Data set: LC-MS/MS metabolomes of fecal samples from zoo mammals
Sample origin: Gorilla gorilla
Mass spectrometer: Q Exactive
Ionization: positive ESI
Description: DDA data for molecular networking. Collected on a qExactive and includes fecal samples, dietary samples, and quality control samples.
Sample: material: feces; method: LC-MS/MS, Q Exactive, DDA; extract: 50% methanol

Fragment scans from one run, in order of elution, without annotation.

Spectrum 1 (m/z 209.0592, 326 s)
84.960: 1.00 / 102.970: 0.14 / 117.959: 0.06 / 123.023: 0.11 / 125.986: 0.31 / 135.023: 0.41 / 143.997: 0.26 / 153.034: 0.15 / 173.039: 0.23 / 209.060: 0.51

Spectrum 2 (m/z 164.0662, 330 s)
82.014: 0.18 / 100.024: 1.00 / 105.033: 0.06 / 115.087: 0.22 / 118.035: 0.32 / 121.958: 0.06 / 123.040: 0.15 / 123.955: 0.05 / 141.051: 0.06 / 149.012: 0.12

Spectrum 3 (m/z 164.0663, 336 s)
82.014: 0.21 / 100.024: 1.00 / 105.033: 0.06 / 115.087: 0.13 / 118.035: 0.32 / 121.958: 0.06 / 123.040: 0.16 / 123.955: 0.04 / 141.051: 0.06 / 149.012: 0.05

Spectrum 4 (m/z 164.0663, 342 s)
82.014: 0.20 / 100.024: 1.00 / 105.033: 0.05 / 115.087: 0.16 / 118.035: 0.34 / 121.958: 0.06 / 123.040: 0.16 / 123.955: 0.04 / 141.051: 0.06 / 149.012: 0.07

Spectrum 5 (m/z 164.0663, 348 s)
82.014: 0.20 / 100.024: 1.00 / 105.033: 0.07 / 115.087: 0.15 / 118.035: 0.32 / 121.958: 0.06 / 123.040: 0.15 / 141.051: 0.06 / 149.012: 0.08

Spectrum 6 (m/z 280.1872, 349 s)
84.960: 0.13 / 199.039: 0.36 / 217.049: 1.00 / 235.060: 0.07 / 240.065: 0.08 / 280.188: 0.15

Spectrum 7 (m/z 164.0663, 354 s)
82.014: 0.21 / 100.024: 1.00 / 105.033: 0.05 / 115.087: 0.22 / 118.035: 0.33 / 121.958: 0.06 / 123.040: 0.17 / 123.955: 0.04 / 141.051: 0.06 / 149.012: 0.10

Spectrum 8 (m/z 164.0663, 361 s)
82.014: 0.20 / 100.024: 1.00 / 105.033: 0.07 / 115.087: 0.14 / 118.035: 0.33 / 121.958: 0.05 / 123.040: 0.17 / 141.051: 0.06 / 149.012: 0.07

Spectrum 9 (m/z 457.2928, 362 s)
95.086: 0.17 / 175.148: 0.13 / 177.164: 0.12 / 187.111: 0.32 / 189.127: 0.22 / 201.127: 0.24 / 201.163: 0.13 / 233.117: 1.00 / 247.133: 0.18 / 457.288: 0.87

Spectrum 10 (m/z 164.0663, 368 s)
82.014: 0.21 / 100.024: 1.00 / 105.034: 0.06 / 115.087: 0.14 / 118.035: 0.35 / 121.958: 0.04 / 123.040: 0.17 / 141.051: 0.06 / 149.012: 0.07

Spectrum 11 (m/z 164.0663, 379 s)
82.014: 0.20 / 100.024: 1.00 / 105.033: 0.06 / 115.087: 0.15 / 118.035: 0.34 / 121.958: 0.06 / 123.040: 0.18 / 141.051: 0.06 / 149.012: 0.07

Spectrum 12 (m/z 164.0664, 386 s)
82.014: 0.17 / 100.024: 1.00 / 105.034: 0.05 / 115.087: 0.21 / 118.035: 0.38 / 121.958: 0.04 / 123.040: 0.18 / 141.051: 0.07 / 149.012: 0.10

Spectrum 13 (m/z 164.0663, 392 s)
82.014: 0.20 / 100.024: 1.00 / 105.033: 0.06 / 115.087: 0.14 / 118.035: 0.30 / 123.040: 0.15 / 141.051: 0.06 / 149.012: 0.07

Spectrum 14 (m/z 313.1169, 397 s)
84.960: 0.13 / 199.039: 0.45 / 217.049: 1.00 / 227.069: 0.08 / 235.060: 0.10 / 240.064: 0.11

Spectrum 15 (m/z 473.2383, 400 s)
80.948: 1.00 / 82.945: 0.10 / 437.263: 0.19

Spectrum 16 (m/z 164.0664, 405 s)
82.014: 0.20 / 100.024: 1.00 / 105.033: 0.07 / 115.087: 0.18 / 118.035: 0.31 / 123.040: 0.18 / 141.051: 0.07 / 149.012: 0.08

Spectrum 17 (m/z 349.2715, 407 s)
107.086: 0.04 / 133.101: 0.09 / 135.117: 0.05 / 175.148: 0.06 / 179.143: 0.05 / 191.143: 0.10 / 203.179: 0.04 / 303.268: 0.32 / 331.263: 0.83 / 349.271: 1.00

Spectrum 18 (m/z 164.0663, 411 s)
82.014: 0.21 / 100.024: 1.00 / 105.033: 0.06 / 115.087: 0.17 / 118.035: 0.35 / 123.040: 0.20 / 141.051: 0.07 / 149.012: 0.08

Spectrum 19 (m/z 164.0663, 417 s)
82.014: 0.21 / 100.024: 1.00 / 105.033: 0.06 / 115.087: 0.10 / 118.035: 0.33 / 123.040: 0.17 / 141.051: 0.08 / 149.012: 0.05

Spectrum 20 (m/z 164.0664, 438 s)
82.014: 0.20 / 100.024: 1.00 / 105.033: 0.09 / 115.087: 0.13 / 118.035: 0.31 / 123.040: 0.19 / 141.051: 0.07 / 149.012: 0.05

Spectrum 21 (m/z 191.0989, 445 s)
105.963: 1.00 / 128.019: 0.22 / 140.951: 0.10 / 149.023: 0.12 / 149.953: 0.35 / 167.963: 0.17

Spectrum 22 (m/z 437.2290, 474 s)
189.005: 0.29 / 203.021: 0.18 / 215.057: 0.88 / 271.083: 1.00 / 284.091: 0.17 / 289.094: 0.31 / 297.099: 0.15 / 299.115: 0.29 / 355.179: 0.15 / 373.188: 0.74

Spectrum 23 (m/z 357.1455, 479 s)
75.064: 0.19 / 80.948: 0.28 / 113.071: 0.88 / 183.088: 0.24 / 309.903: 0.29 / 310.902: 0.39 / 315.231: 0.30 / 357.147: 1.00

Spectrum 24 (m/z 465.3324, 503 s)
89.060: 0.36 / 135.003: 0.10 / 291.105: 0.06 / 344.996: 0.06 / 357.147: 0.21 / 465.335: 1.00

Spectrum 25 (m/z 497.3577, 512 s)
98.985: 0.03 / 112.951: 0.03 / 124.062: 0.03 / 181.997: 0.03 / 289.177: 0.06 / 329.243: 0.05 / 357.237: 0.11 / 397.309: 0.05 / 425.303: 0.17 / 497.360: 1.00

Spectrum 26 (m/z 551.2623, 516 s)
50.996: 0.03 / 63.949: 0.03 / 201.010: 0.03 / 304.099: 0.03 / 483.343: 0.03 / 523.270: 0.33 / 547.701: 0.03 / 551.266: 1.00

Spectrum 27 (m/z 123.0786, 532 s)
81.045: 0.09 / 82.052: 1.00 / 95.060: 0.04 / 123.080: 0.09

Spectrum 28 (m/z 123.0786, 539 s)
81.045: 0.05 / 82.052: 1.00 / 123.080: 0.08

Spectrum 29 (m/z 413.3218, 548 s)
90.977: 0.02 / 107.990: 0.01 / 237.806: 0.01 / 242.764: 0.01 / 371.162: 0.17 / 372.165: 0.11 / 413.323: 1.00

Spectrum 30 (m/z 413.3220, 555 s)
50.969: 0.01 / 58.999: 0.01 / 90.977: 0.03 / 134.037: 0.01 / 371.162: 0.23 / 372.165: 0.15 / 413.324: 1.00

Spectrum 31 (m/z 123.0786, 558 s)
81.045: 0.06 / 82.052: 1.00 / 123.079: 0.05

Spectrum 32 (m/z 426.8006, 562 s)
56.006: 0.04 / 90.977: 1.00 / 190.902: 0.04 / 221.108: 0.04 / 339.370: 0.05 / 385.177: 0.09

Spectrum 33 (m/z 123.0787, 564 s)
81.045: 0.07 / 82.053: 1.00 / 95.060: 0.04 / 123.080: 0.06

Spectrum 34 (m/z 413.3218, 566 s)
56.003: 0.02 / 66.964: 0.02 / 90.977: 0.03 / 107.967: 0.02 / 190.052: 0.02 / 279.971: 0.02 / 371.161: 0.14 / 372.166: 0.11 / 380.207: 0.03 / 413.324: 1.00

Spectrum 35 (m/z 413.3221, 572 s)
137.994: 0.02 / 231.844: 0.02 / 270.003: 0.02 / 371.161: 0.18 / 372.169: 0.13 / 413.324: 1.00

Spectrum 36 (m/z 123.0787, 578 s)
81.045: 0.08 / 82.053: 1.00 / 123.080: 0.07

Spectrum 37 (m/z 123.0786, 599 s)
81.045: 0.04 / 82.052: 1.00 / 123.079: 0.05

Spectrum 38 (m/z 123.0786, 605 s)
81.045: 0.08 / 82.052: 1.00

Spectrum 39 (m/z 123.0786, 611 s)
81.045: 0.04 / 82.053: 1.00 / 123.080: 0.05

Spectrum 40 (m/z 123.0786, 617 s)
81.045: 0.05 / 82.052: 1.00 / 123.079: 0.05

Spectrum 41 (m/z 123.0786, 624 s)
81.045: 0.05 / 82.052: 1.00 / 123.079: 0.05

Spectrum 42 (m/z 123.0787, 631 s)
81.045: 0.07 / 82.052: 1.00 / 123.079: 0.05

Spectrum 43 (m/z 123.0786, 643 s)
81.045: 0.06 / 82.052: 1.00 / 123.079: 0.05

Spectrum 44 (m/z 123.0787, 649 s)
81.045: 0.05 / 82.053: 1.00 / 123.079: 0.05

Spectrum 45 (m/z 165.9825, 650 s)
83.024: 0.04 / 124.087: 0.23 / 142.967: 1.00 / 165.983: 0.14

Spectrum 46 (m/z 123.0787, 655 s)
81.045: 0.06 / 82.053: 1.00

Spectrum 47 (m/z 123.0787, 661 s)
81.045: 0.07 / 82.053: 1.00 / 123.079: 0.05

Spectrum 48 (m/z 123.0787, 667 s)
81.045: 0.04 / 82.053: 1.00 / 123.079: 0.05

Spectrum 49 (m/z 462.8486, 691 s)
90.977: 1.00 / 122.924: 0.11 / 158.964: 0.60 / 250.297: 0.06 / 379.073: 0.06

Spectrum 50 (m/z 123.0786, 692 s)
81.045: 0.05 / 82.053: 1.00 / 123.079: 0.05

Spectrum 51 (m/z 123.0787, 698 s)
81.045: 0.08 / 82.052: 1.00 / 123.079: 0.05

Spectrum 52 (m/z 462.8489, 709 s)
90.977: 1.00 / 106.951: 0.08 / 122.924: 0.63 / 158.964: 0.69 / 190.912: 0.06 / 255.157: 0.04 / 357.661: 0.04 / 422.474: 0.04

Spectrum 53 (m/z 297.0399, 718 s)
113.071: 0.77 / 171.021: 0.53 / 187.016: 0.35 / 189.032: 0.27 / 205.027: 0.09 / 215.011: 1.00 / 228.019: 0.31 / 233.022: 0.49 / 256.037: 0.12 / 274.024: 0.14

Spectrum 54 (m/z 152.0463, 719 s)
69.993: 0.13 / 78.998: 0.24 / 88.004: 0.90 / 89.001: 0.07 / 91.008: 0.26 / 100.013: 0.13 / 111.019: 1.00 / 112.017: 0.08 / 115.963: 0.53 / 138.979: 0.12

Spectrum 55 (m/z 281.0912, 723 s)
84.960: 0.20 / 199.039: 0.45 / 217.049: 1.00 / 235.060: 0.10 / 240.065: 0.12

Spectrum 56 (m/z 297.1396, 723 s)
113.071: 0.26 / 173.077: 0.09 / 183.061: 0.09 / 201.072: 1.00 / 215.011: 0.14 / 219.082: 0.09 / 224.088: 0.09 / 228.019: 0.17 / 232.927: 0.12 / 274.024: 0.08

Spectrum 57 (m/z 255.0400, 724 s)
113.071: 0.06 / 170.025: 1.00 / 186.019: 0.13 / 188.035: 0.24 / 191.012: 0.05 / 204.030: 0.05 / 211.051: 0.07 / 214.013: 0.31 / 232.025: 0.30 / 255.041: 0.05

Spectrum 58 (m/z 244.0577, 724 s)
88.953: 0.29 / 114.956: 0.37 / 132.967: 0.25 / 178.960: 1.00 / 180.955: 0.13 / 196.970: 0.12 / 201.976: 0.15 / 203.031: 0.21 / 221.042: 0.54 / 244.059: 0.07

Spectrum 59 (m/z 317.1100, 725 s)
84.960: 0.14 / 88.953: 0.17 / 203.032: 0.43 / 221.042: 1.00 / 226.917: 0.18 / 239.052: 0.12 / 244.058: 0.12 / 252.874: 0.12 / 252.896: 0.20 / 270.907: 0.23

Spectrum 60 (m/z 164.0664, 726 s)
82.014: 0.37 / 100.024: 1.00 / 115.087: 0.28 / 118.035: 0.27 / 121.958: 0.07 / 123.040: 0.14 / 131.002: 0.10 / 141.051: 0.06 / 149.012: 0.13

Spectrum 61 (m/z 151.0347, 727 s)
88.004: 0.93 / 96.020: 0.18 / 97.009: 0.50 / 100.024: 0.16 / 108.056: 0.26 / 111.020: 1.00 / 113.071: 0.29 / 115.964: 0.25 / 119.063: 0.66 / 128.019: 0.17

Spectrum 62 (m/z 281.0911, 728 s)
84.960: 0.18 / 199.039: 0.43 / 217.049: 1.00 / 235.060: 0.10 / 240.065: 0.13

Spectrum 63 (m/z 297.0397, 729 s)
113.071: 0.76 / 170.025: 0.16 / 171.021: 0.17 / 201.072: 1.00 / 214.974: 0.21 / 215.011: 0.29 / 228.019: 0.53 / 232.928: 0.22 / 233.021: 0.17 / 274.025: 0.27

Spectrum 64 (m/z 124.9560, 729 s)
60.958: 0.40 / 72.009: 0.13 / 81.014: 1.00 / 83.060: 0.15 / 90.020: 0.71 / 99.025: 0.05 / 102.022: 0.05

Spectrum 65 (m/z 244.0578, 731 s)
88.953: 0.15 / 114.956: 0.38 / 132.967: 0.23 / 178.960: 1.00 / 180.956: 0.19 / 180.984: 0.14 / 196.970: 0.13 / 201.975: 0.12 / 203.032: 0.11 / 221.042: 0.29

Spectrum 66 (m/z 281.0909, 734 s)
84.960: 0.18 / 199.039: 0.39 / 217.049: 1.00 / 235.060: 0.11 / 240.065: 0.12

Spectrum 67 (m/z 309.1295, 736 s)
113.071: 0.23 / 202.895: 0.41 / 213.038: 0.05 / 220.906: 1.00 / 221.907: 0.31 / 222.904: 0.06 / 238.916: 0.17 / 243.922: 0.16 / 246.031: 0.10 / 309.131: 0.91

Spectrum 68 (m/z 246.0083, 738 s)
116.952: 0.14 / 176.972: 0.38 / 180.955: 0.36 / 186.009: 0.16 / 194.982: 0.20 / 195.072: 0.21 / 204.983: 0.19 / 205.057: 0.36 / 222.993: 0.45 / 223.067: 1.00

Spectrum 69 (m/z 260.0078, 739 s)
113.071: 1.00 / 114.079: 0.22 / 173.023: 0.21 / 177.007: 0.07 / 188.024: 0.24 / 191.012: 0.06 / 207.875: 0.10 / 225.886: 0.17 / 226.886: 0.06 / 235.871: 0.06

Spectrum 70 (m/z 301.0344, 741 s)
113.071: 1.00 / 114.079: 0.28 / 187.016: 0.14 / 188.024: 0.27 / 202.003: 0.05 / 208.014: 0.06 / 214.003: 0.05 / 225.886: 0.05 / 235.871: 0.10 / 260.009: 0.15

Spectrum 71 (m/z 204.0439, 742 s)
112.967: 0.07 / 113.964: 0.12 / 121.958: 0.70 / 139.968: 0.13 / 144.082: 0.06 / 145.007: 0.35 / 151.018: 0.08 / 163.018: 1.00 / 181.029: 0.46 / 192.116: 0.27

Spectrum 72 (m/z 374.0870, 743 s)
113.071: 1.00 / 114.079: 0.28 / 187.016: 0.66 / 188.024: 0.37 / 202.003: 0.10 / 205.026: 0.21 / 214.003: 0.09 / 253.880: 0.15 / 260.009: 0.63 / 284.092: 0.10

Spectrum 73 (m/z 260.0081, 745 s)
113.071: 1.00 / 114.079: 0.21 / 115.979: 0.04 / 149.012: 0.05 / 173.024: 0.07 / 177.007: 0.08 / 187.016: 0.05 / 188.024: 0.20 / 191.012: 0.06 / 208.014: 0.05

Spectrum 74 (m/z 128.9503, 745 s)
84.015: 0.08 / 85.007: 1.00 / 86.006: 0.80 / 88.076: 0.22 / 93.020: 0.07 / 94.012: 0.27 / 95.011: 0.17 / 97.015: 0.07 / 111.968: 0.35 / 122.019: 0.11

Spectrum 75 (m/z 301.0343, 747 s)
113.071: 1.00 / 114.079: 0.28 / 187.016: 0.23 / 188.024: 0.29 / 202.003: 0.08 / 205.027: 0.07 / 208.014: 0.05 / 235.870: 0.05 / 260.009: 0.16

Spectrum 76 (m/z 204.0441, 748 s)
113.964: 0.05 / 121.958: 0.37 / 133.007: 0.05 / 139.968: 0.06 / 145.008: 0.35 / 151.018: 0.09 / 163.018: 1.00 / 181.028: 0.44 / 192.116: 0.06

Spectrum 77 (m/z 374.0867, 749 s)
113.071: 1.00 / 114.079: 0.30 / 187.016: 0.83 / 188.024: 0.34 / 202.003: 0.19 / 205.027: 0.26 / 253.880: 0.25 / 260.009: 0.65 / 279.896: 0.13 / 284.092: 0.17

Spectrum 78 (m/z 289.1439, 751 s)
175.066: 0.16 / 193.076: 1.00 / 206.980: 0.35 / 223.995: 0.04 / 224.927: 0.34 / 224.990: 0.92 / 236.937: 0.05 / 248.007: 0.09 / 265.930: 0.09 / 289.145: 0.19

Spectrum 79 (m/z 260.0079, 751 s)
113.071: 1.00 / 114.079: 0.20 / 115.979: 0.04 / 149.012: 0.06 / 155.975: 0.04 / 173.001: 0.05 / 177.007: 0.09 / 187.016: 0.08 / 188.024: 0.19

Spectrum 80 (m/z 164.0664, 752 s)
82.014: 0.20 / 100.024: 1.00 / 105.033: 0.04 / 115.087: 0.14 / 118.035: 0.33 / 121.958: 0.07 / 123.040: 0.16 / 141.051: 0.06 / 149.012: 0.07

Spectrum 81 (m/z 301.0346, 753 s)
113.071: 1.00 / 114.079: 0.27 / 170.985: 0.05 / 187.016: 0.28 / 188.024: 0.26 / 202.003: 0.07 / 205.027: 0.09 / 208.014: 0.06 / 254.887: 0.06 / 260.009: 0.12

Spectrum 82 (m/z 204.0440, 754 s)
121.958: 0.28 / 133.008: 0.05 / 139.968: 0.05 / 145.008: 0.34 / 151.018: 0.09 / 163.018: 1.00 / 181.029: 0.47 / 192.116: 0.05

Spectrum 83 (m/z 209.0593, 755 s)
84.960: 1.00 / 102.970: 0.16 / 117.959: 0.15 / 125.986: 0.30 / 126.972: 0.14 / 135.023: 0.30 / 143.997: 0.26 / 153.034: 0.10 / 173.039: 0.17 / 209.060: 0.42

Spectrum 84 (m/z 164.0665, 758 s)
82.014: 0.20 / 100.024: 1.00 / 105.033: 0.04 / 115.087: 0.14 / 118.035: 0.35 / 121.958: 0.07 / 123.040: 0.14 / 123.955: 0.05 / 141.051: 0.06 / 149.012: 0.07

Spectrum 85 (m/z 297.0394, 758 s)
113.071: 0.56 / 171.021: 0.54 / 187.016: 0.37 / 189.032: 0.32 / 201.072: 0.19 / 205.027: 0.12 / 215.011: 1.00 / 228.019: 0.07 / 233.022: 0.58 / 256.037: 0.10

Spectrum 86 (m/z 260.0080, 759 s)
113.071: 1.00 / 114.079: 0.19 / 149.012: 0.07 / 170.985: 0.05 / 173.000: 0.07 / 177.007: 0.09 / 187.016: 0.06 / 188.024: 0.19 / 191.012: 0.04 / 208.014: 0.05

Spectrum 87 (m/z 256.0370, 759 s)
85.076: 0.04 / 113.071: 0.76 / 171.021: 1.00 / 173.001: 0.05 / 187.016: 0.62 / 189.032: 0.57 / 205.027: 0.16 / 212.048: 0.10 / 215.011: 0.57 / 233.022: 0.31

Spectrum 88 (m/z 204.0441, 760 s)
111.968: 0.07 / 113.964: 0.08 / 121.958: 0.26 / 139.982: 0.07 / 145.007: 0.31 / 151.018: 0.09 / 160.057: 0.05 / 163.018: 1.00 / 181.029: 0.43 / 192.116: 0.06

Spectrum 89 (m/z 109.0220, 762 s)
62.985: 0.04 / 77.999: 0.07 / 86.006: 0.48 / 87.004: 1.00 / 95.012: 0.08 / 96.009: 0.24

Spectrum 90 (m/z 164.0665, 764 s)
82.014: 0.20 / 100.024: 1.00 / 105.033: 0.04 / 115.087: 0.17 / 118.035: 0.33 / 121.958: 0.06 / 123.040: 0.15 / 123.955: 0.05 / 141.051: 0.06 / 149.012: 0.08

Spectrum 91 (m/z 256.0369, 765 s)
113.071: 0.65 / 171.021: 1.00 / 187.016: 0.55 / 189.032: 0.54 / 205.027: 0.15 / 212.048: 0.06 / 215.011: 0.54 / 233.022: 0.28

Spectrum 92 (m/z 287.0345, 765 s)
204.982: 0.43 / 222.993: 1.00 / 246.009: 0.10

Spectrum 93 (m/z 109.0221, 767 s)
86.006: 1.00 / 87.004: 0.46 / 93.030: 0.06 / 95.012: 0.09 / 95.092: 0.07 / 96.009: 0.09

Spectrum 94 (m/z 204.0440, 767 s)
111.968: 0.09 / 113.964: 0.11 / 121.958: 0.26 / 139.968: 0.05 / 139.982: 0.11 / 145.007: 0.35 / 151.018: 0.08 / 160.057: 0.06 / 163.018: 1.00 / 181.029: 0.43

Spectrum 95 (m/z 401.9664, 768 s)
113.071: 0.21 / 171.021: 0.25 / 187.016: 0.16 / 189.032: 0.14 / 215.011: 1.00 / 233.022: 0.58 / 256.038: 0.10 / 264.872: 0.09 / 282.882: 0.06 / 308.806: 0.06

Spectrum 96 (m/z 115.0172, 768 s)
56.050: 0.14 / 58.065: 1.00 / 87.092: 0.65

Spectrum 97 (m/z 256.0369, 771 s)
113.071: 0.63 / 171.021: 1.00 / 173.001: 0.05 / 187.016: 0.55 / 189.032: 0.53 / 205.027: 0.13 / 212.048: 0.06 / 215.011: 0.57 / 233.022: 0.28

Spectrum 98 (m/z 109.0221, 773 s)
54.031: 0.06 / 86.006: 1.00 / 87.004: 0.68 / 95.011: 0.11

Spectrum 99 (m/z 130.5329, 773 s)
77.999: 0.07 / 87.004: 1.00 / 96.009: 0.10 / 113.963: 0.55

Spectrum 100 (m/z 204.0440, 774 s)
111.968: 0.09 / 113.964: 0.09 / 121.958: 0.25 / 133.008: 0.05 / 139.968: 0.05 / 139.982: 0.23 / 145.007: 0.36 / 151.018: 0.09 / 163.018: 1.00 / 181.029: 0.47
